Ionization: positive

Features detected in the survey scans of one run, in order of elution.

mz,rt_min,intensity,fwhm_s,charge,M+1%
611.474,15.97,5.1e1,7,-,-
553.550,15.97,3.7e1,9,-,-
141.985,15.97,3.5e1,16,-,-
787.457,15.97,3.2e1,5,-,-
911.547,15.97,2.9e1,6,1,41
443.331,15.97,2.8e1,10,-,-
572.514,15.97,2.3e1,4,-,-
615.571,15.97,2.2e1,6,-,-
718.713,15.97,2.1e1,7,-,-
939.587,15.98,7.0e1,9,1,33
1005.570,15.98,2.8e1,7,-,-
554.557,15.99,6.5e1,7,-,-
523.361,15.99,6.3e1,4,-,-
773.532,15.99,4.5e1,7,-,-
747.440,15.99,2.1e1,5,-,-
658.620,16.00,3.9e1,3,-,-
933.639,16.00,3.6e1,10,-,-
642.605,16.00,3.3e1,5,-,-
663.664,16.00,2.8e1,5,-,-
688.665,16.00,2.8e1,7,-,-
639.656,16.00,2.8e1,9,-,-
492.454,16.00,2.4e1,6,-,-
442.321,16.00,2.4e1,6,-,-
657.614,16.00,2.0e1,7,-,-
484.489,16.00,2.0e1,5,-,-
606.595,16.01,7.5e1,18,1,56
634.629,16.01,6.9e1,3,-,-
576.547,16.01,6.4e1,7,-,-
630.595,16.01,5.0e1,25,-,-
581.583,16.01,4.4e1,3,-,-
628.575,16.01,3.4e1,3,-,-
146.985,16.01,3.0e1,4,-,-
617.583,16.01,2.5e1,6,-,-
661.645,16.01,2.3e1,3,-,-
602.557,16.02,5.2e1,9,-,-
536.516,16.02,4.6e1,9,-,-
540.551,16.02,4.3e1,4,-,-
522.498,16.02,3.7e1,5,-,-
672.635,16.02,3.5e1,6,-,-
496.477,16.02,3.0e1,5,-,-
556.585,16.02,2.7e1,5,-,-
688.677,16.02,2.7e1,6,-,-
595.588,16.02,3.7e1,5,-,-
539.539,16.02,3.4e1,6,-,-
674.657,16.02,3.3e1,6,-,-
603.577,16.02,2.7e1,3,-,-
666.701,16.02,2.5e1,5,-,-
223.994,16.02,2.0e1,5,-,-
482.471,16.02,1.9e1,4,-,-
649.404,16.03,7.3e1,4,-,-
622.627,16.03,6.8e1,10,-,-
574.529,16.03,4.8e1,5,-,-
317.213,16.03,4.8e1,3,-,-
662.659,16.03,4.7e1,6,-,-
644.612,16.03,4.6e1,6,-,-
381.239,16.03,3.7e1,3,-,-
650.415,16.03,3.4e1,5,-,-
144.984,16.04,7.1e1,79,-,-
435.289,16.04,7.0e1,4,-,-
383.263,16.04,6.1e1,3,-,-
181.124,16.04,4.9e1,5,-,-
614.560,16.04,4.2e1,8,-,-
609.599,16.04,3.4e1,7,-,-
631.391,16.04,2.4e1,5,-,-
626.553,16.04,2.0e1,3,-,-
627.575,16.04,2.0e1,5,-,-
665.399,16.05,8.3e1,4,1,55
616.407,16.05,7.4e1,5,-,-
451.289,16.05,4.8e1,4,-,-
537.517,16.05,2.7e1,4,-,-
251.187,16.05,2.4e1,3,-,-
625.646,16.05,2.4e1,4,-,-
559.509,16.05,1.9e1,6,-,-
566.559,16.06,8.1e1,5,1,51
397.295,16.06,5.5e1,6,-,-
641.583,16.06,3.4e1,5,-,-
623.628,16.06,3.1e1,6,-,-
629.587,16.06,2.6e1,4,-,-
525.514,16.06,2.5e1,14,-,-
701.663,16.06,1.9e1,3,-,-
250.176,16.07,8.1e1,4,-,-
618.595,16.07,6.5e1,17,-,-
608.607,16.07,6.5e1,3,-,-
421.256,16.07,4.9e1,3,-,-
275.275,16.07,4.0e1,4,-,-
633.606,16.07,3.2e1,7,-,-
690.691,16.07,2.9e1,4,-,-
103.958,16.07,2.2e1,9,-,-
332.291,16.08,7.3e1,3,-,-
310.733,16.08,4.9e1,3,-,-
652.680,16.08,4.1e1,6,-,-
146.981,16.08,3.5e1,17,-,-
692.697,16.08,3.4e1,9,-,-
496.486,16.08,2.8e1,8,-,-
229.141,16.08,2.2e1,5,-,-
301.142,16.08,1.9e1,3,-,-
554.555,16.08,7.5e1,6,-,-
648.642,16.08,6.2e1,14,-,-
602.563,16.08,5.1e1,29,-,-
600.547,16.08,3.7e1,16,-,-
603.554,16.08,3.2e1,3,-,-
716.696,16.08,2.2e1,3,-,-
550.531,16.09,7.5e1,62,-,-
576.542,16.09,5.6e1,3,-,-
536.512,16.09,5.3e1,9,-,-
617.576,16.09,3.8e1,10,-,-
413.278,16.09,3.3e1,3,-,-
631.602,16.09,3.0e1,7,-,-
702.692,16.09,2.7e1,3,-,-
672.646,16.10,3.6e1,11,-,-
494.467,16.10,3.1e1,7,-,-
273.167,16.10,3.1e1,9,-,-
506.472,16.10,2.2e1,7,-,-
540.542,16.11,4.9e1,12,-,-
812.509,16.11,4.8e1,5,-,-
666.682,16.11,3.6e1,5,-,-
520.482,16.11,3.3e1,10,-,-
229.144,16.11,3.0e1,4,-,-
182.962,16.11,2.7e1,3,-,-
626.658,16.11,2.4e1,4,-,-
653.677,16.11,2.4e1,4,-,-
112.516,16.11,2.0e1,9,-,-
534.497,16.12,3.5e1,5,-,-
635.621,16.12,3.4e1,6,-,-
658.622,16.12,3.3e1,4,-,-
603.566,16.12,3.1e1,5,-,-
589.556,16.12,3.0e1,10,-,-
633.623,16.12,2.8e1,9,-,-
537.510,16.12,2.7e1,7,-,-
706.734,16.12,2.5e1,4,-,-
576.550,16.13,6.5e1,6,-,-
632.610,16.13,6.1e1,25,-,-
596.609,16.13,6.0e1,19,-,-
660.629,16.13,5.4e1,5,-,-
577.546,16.13,3.4e1,5,-,-
158.965,16.13,3.1e1,10,-,-
182.967,16.13,2.0e1,4,-,-
605.574,16.13,4.5e1,5,-,-
595.599,16.13,4.1e1,26,-,-
565.545,16.13,3.5e1,9,-,-
512.520,16.13,3.5e1,7,-,-
601.550,16.13,2.5e1,4,-,-
622.619,16.14,6.3e1,6,-,-
607.600,16.14,4.9e1,7,-,-
595.590,16.14,3.9e1,6,-,-
551.537,16.14,3.7e1,9,-,-
659.634,16.14,2.9e1,5,-,-
443.327,16.14,2.5e1,9,-,-
541.549,16.14,2.2e1,13,-,-
718.726,16.14,2.2e1,4,-,-
677.678,16.14,2.1e1,6,-,-
484.489,16.14,2.0e1,7,-,-
566.563,16.15,7.7e1,42,-,-
580.573,16.15,7.4e1,6,-,-
583.416,16.15,7.4e1,4,-,-
633.426,16.15,4.6e1,6,-,-
694.712,16.15,3.1e1,4,-,-
284.295,16.15,3.0e1,5,-,-
634.415,16.15,2.7e1,4,-,-
611.633,16.15,2.7e1,4,-,-
689.674,16.15,2.5e1,3,-,-
601.430,16.16,8.4e1,3,-,-
566.568,16.16,7.2e1,6,-,-
615.410,16.16,4.8e1,6,-,-
574.527,16.16,4.4e1,8,-,-
674.654,16.16,4.2e1,15,-,-
678.686,16.16,3.5e1,10,1,64
690.693,16.16,3.3e1,5,-,-
584.609,16.16,3.2e1,7,-,-
684.649,16.16,2.9e1,4,-,-
129.988,16.16,2.2e1,6,-,-
315.188,16.16,2.1e1,6,-,-
518.461,16.16,2.0e1,3,-,-
617.426,16.17,7.7e1,6,1,65
578.562,16.17,7.4e1,19,-,-
608.613,16.17,6.6e1,3,-,-
510.498,16.17,3.6e1,6,-,-
572.524,16.17,2.9e1,6,-,-
661.413,16.17,2.8e1,7,-,-
660.638,16.18,5.3e1,25,-,-
630.595,16.18,4.9e1,10,-,-
540.550,16.18,4.5e1,10,-,-
619.591,16.18,3.6e1,6,-,-
706.692,16.18,3.1e1,3,-,-
702.683,16.18,2.7e1,5,-,-
525.521,16.18,2.7e1,6,-,-
597.610,16.18,2.7e1,11,-,-
215.129,16.18,2.0e1,6,-,-
580.583,16.19,8.4e1,4,-,-
354.378,16.19,3.4e1,4,-,-
716.707,16.19,3.1e1,5,-,-
569.576,16.19,3.0e1,5,-,-
629.562,16.19,2.8e1,3,-,-
662.656,16.19,5.6e1,14,-,-
560.525,16.19,3.7e1,7,-,-
575.540,16.19,2.6e1,4,-,-
397.285,16.19,2.2e1,3,-,-
419.309,16.19,2.1e1,10,-,-
714.700,16.19,1.9e1,4,-,-
593.576,16.20,4.4e1,10,-,-
413.271,16.20,4.3e1,8,-,-
709.451,16.20,3.1e1,6,-,-
186.985,16.20,2.4e1,16,-,-
596.603,16.21,6.3e1,4,-,-
548.511,16.21,4.8e1,18,-,-
635.638,16.21,3.9e1,3,-,-
605.585,16.21,3.8e1,10,-,-
686.652,16.21,3.5e1,5,-,-
508.483,16.21,3.0e1,13,-,-
554.565,16.22,6.1e1,37,1,47
644.611,16.22,5.6e1,22,-,-
250.180,16.22,5.4e1,3,-,-
624.633,16.22,5.2e1,17,-,-
937.590,16.22,4.2e1,5,-,-
383.270,16.22,3.2e1,4,-,-
301.291,16.22,3.2e1,3,-,-
649.647,16.22,3.1e1,8,-,-
663.664,16.22,2.5e1,6,-,-
140.995,16.22,2.4e1,3,-,-
598.619,16.22,2.1e1,4,-,-
518.468,16.22,2.0e1,5,-,-
643.607,16.22,1.9e1,4,-,-
582.597,16.23,6.3e1,8,-,-
704.697,16.23,4.4e1,14,1,37
358.312,16.23,4.4e1,4,-,-
579.559,16.23,4.1e1,10,-,-
581.583,16.23,3.5e1,11,-,-
291.208,16.23,2.9e1,2,-,-
665.679,16.23,2.1e1,5,-,-
648.632,16.24,8.2e1,4,-,-
610.622,16.24,5.0e1,4,-,-
609.614,16.24,3.5e1,7,-,-
512.516,16.24,3.2e1,8,-,-
651.659,16.24,3.6e1,9,-,-
551.527,16.24,3.3e1,8,-,-
143.962,16.24,3.3e1,12,-,-
586.520,16.24,2.9e1,10,-,-
537.523,16.24,2.9e1,6,-,-
549.517,16.24,2.5e1,8,-,-
636.647,16.25,6.0e1,8,-,-
524.524,16.25,3.9e1,4,-,-
520.491,16.25,2.3e1,6,-,-
728.695,16.25,2.1e1,11,-,-
562.364,16.25,2.1e1,3,-,-
564.554,16.26,5.4e1,4,-,-
567.417,16.26,5.1e1,6,-,-
562.529,16.26,4.9e1,16,-,-
560.511,16.26,3.5e1,6,-,-
546.501,16.26,3.3e1,8,-,-
647.619,16.26,3.2e1,6,-,-
590.560,16.27,6.9e1,12,-,-
548.518,16.27,3.8e1,6,-,-
229.141,16.27,3.1e1,12,-,-
663.658,16.27,2.4e1,9,-,-
521.482,16.27,2.1e1,3,-,-
675.659,16.27,2.1e1,12,-,-
182.964,16.27,2.0e1,8,-,-
576.546,16.28,5.7e1,12,-,-
658.624,16.28,3.9e1,7,-,-
265.964,16.28,3.8e1,12,-,-
273.170,16.28,3.8e1,11,-,-
690.694,16.28,3.3e1,7,-,-
642.583,16.28,3.3e1,4,-,-
716.693,16.28,2.4e1,8,-,-
556.572,16.28,2.1e1,5,-,-
606.597,16.29,7.7e1,14,-,-
618.590,16.29,7.2e1,6,-,-
650.649,16.29,5.2e1,11,-,-
628.195,16.29,4.8e1,3,-,-
628.573,16.29,3.7e1,4,-,-
569.579,16.29,3.0e1,5,-,-
612.543,16.29,2.4e1,4,-,-
712.675,16.29,2.1e1,7,-,-
582.591,16.30,6.8e1,22,-,-
688.657,16.30,4.0e1,4,-,-
642.214,16.30,3.3e1,2,-,-
616.576,16.30,5.0e1,16,1,63
664.664,16.30,4.6e1,10,-,-
692.696,16.30,4.3e1,10,-,-
605.571,16.30,4.3e1,17,-,-
637.643,16.30,3.9e1,10,-,-
520.483,16.30,2.7e1,4,-,-
730.713,16.30,2.2e1,9,-,-
632.607,16.31,6.0e1,13,1,56
676.666,16.31,4.4e1,9,1,70
638.643,16.31,3.8e1,4,-,-
534.495,16.31,3.5e1,10,-,-
603.557,16.31,3.5e1,5,-,-
539.530,16.31,3.1e1,3,-,-
551.536,16.31,2.9e1,4,-,-
656.601,16.31,2.9e1,15,-,-
586.531,16.31,2.8e1,4,-,-
518.843,16.31,2.8e1,4,-,-
701.673,16.31,2.0e1,4,-,-
568.581,16.32,6.7e1,20,-,-
660.640,16.32,4.7e1,9,-,-
706.714,16.32,2.8e1,7,-,-
679.692,16.32,2.3e1,8,-,-
564.547,16.33,6.7e1,11,-,-
146.983,16.33,3.8e1,9,-,-
623.634,16.33,3.1e1,3,-,-
494.461,16.33,2.2e1,4,-,-
593.582,16.34,4.6e1,7,-,-
567.569,16.34,3.8e1,12,-,-
635.616,16.34,3.6e1,7,-,-
563.533,16.34,3.2e1,13,-,-
140.997,16.34,2.7e1,4,-,-
556.581,16.34,2.7e1,4,-,-
359.234,16.34,2.2e1,2,-,-
615.566,16.34,2.2e1,5,-,-
102.087,16.34,2.1e1,10,-,-
290.217,16.34,2.0e1,4,-,-
646.634,16.35,5.3e1,6,-,-
688.671,16.35,3.9e1,2,-,-
600.538,16.35,3.7e1,9,-,-
540.539,16.35,3.6e1,5,-,-
609.604,16.35,3.5e1,7,-,-
102.129,16.35,3.1e1,20,-,-
720.733,16.35,2.6e1,5,-,-
471.333,16.35,2.2e1,5,-,-
581.582,16.35,4.6e1,8,-,-
698.657,16.35,2.3e1,3,-,-
641.566,16.35,2.3e1,4,-,-
561.515,16.35,2.0e1,6,-,-
604.576,16.36,7.1e1,27,-,-
636.637,16.36,6.8e1,17,-,-
629.275,16.36,6.3e1,3,-,-
662.660,16.36,6.0e1,6,-,-
552.553,16.36,5.7e1,6,-,-
562.537,16.36,5.0e1,7,-,-
619.594,16.36,4.8e1,11,-,-
686.641,16.36,3.0e1,8,-,-
670.636,16.36,2.9e1,2,-,-
668.617,16.36,2.4e1,4,-,-
659.613,16.36,2.3e1,6,-,-
925.643,16.37,4.5e1,4,-,-
628.583,16.37,3.7e1,5,-,-
631.582,16.37,3.1e1,9,-,-
583.608,16.37,3.0e1,6,-,-
474.308,16.37,2.7e1,4,-,-
100.509,16.37,2.5e1,2,-,-
720.710,16.37,2.4e1,5,-,-
441.303,16.38,5.0e1,8,-,-
607.593,16.38,3.9e1,7,-,-
603.555,16.38,3.1e1,3,-,-
492.463,16.38,1.9e1,6,-,-
525.511,16.38,1.9e1,4,-,-
548.512,16.39,4.6e1,10,-,-
522.498,16.39,4.1e1,14,-,-
635.625,16.39,3.8e1,9,-,-
672.640,16.39,3.1e1,5,-,-
182.192,16.39,3.0e1,15,-,-
496.488,16.39,2.7e1,4,-,-
597.618,16.39,2.7e1,3,-,-
399.300,16.39,2.2e1,5,-,-
538.530,16.40,5.9e1,6,-,-
605.578,16.40,4.5e1,4,-,-
595.598,16.40,4.1e1,4,-,-
572.513,16.40,2.7e1,10,-,-
585.497,16.40,2.7e1,4,-,-
494.473,16.40,2.4e1,4,-,-
419.323,16.40,2.2e1,6,-,-
587.531,16.40,2.1e1,7,-,-
573.516,16.40,2.1e1,3,-,-
881.618,16.40,6.2e1,4,-,-
609.612,16.40,5.0e1,10,-,-
694.698,16.40,3.1e1,6,-,-
546.496,16.40,3.0e1,4,-,-
542.567,16.40,2.9e1,6,-,-
452.301,16.40,2.5e1,3,-,-
659.620,16.40,2.3e1,7,-,-
725.463,16.40,2.0e1,3,-,-
624.640,16.41,5.7e1,4,-,-
629.573,16.41,3.4e1,13,-,-
534.503,16.41,3.2e1,5,-,-
589.546,16.41,2.9e1,10,-,-
718.703,16.41,2.7e1,4,-,-
670.621,16.41,2.6e1,5,-,-
494.463,16.41,2.5e1,9,-,-
684.647,16.41,2.4e1,9,-,-
626.555,16.41,2.3e1,6,-,-
578.560,16.42,7.2e1,4,-,-
580.572,16.42,6.8e1,4,-,-
552.542,16.42,6.2e1,4,-,-
229.144,16.42,3.2e1,3,-,-
645.612,16.42,2.6e1,5,-,-
567.563,16.43,4.1e1,16,-,-
621.607,16.43,4.0e1,16,-,-
688.670,16.43,3.4e1,22,1,59
539.540,16.43,2.9e1,5,-,-
621.426,16.43,2.9e1,7,-,-
549.507,16.43,2.3e1,6,-,-
707.707,16.43,1.9e1,4,-,-
158.965,16.44,3.8e1,5,-,-
678.684,16.44,3.7e1,4,-,-
937.584,16.44,2.9e1,6,-,-
668.620,16.44,2.4e1,9,-,-
436.364,16.44,2.1e1,4,-,-
506.461,16.44,2.1e1,8,-,-
643.293,16.45,6.4e1,3,-,-
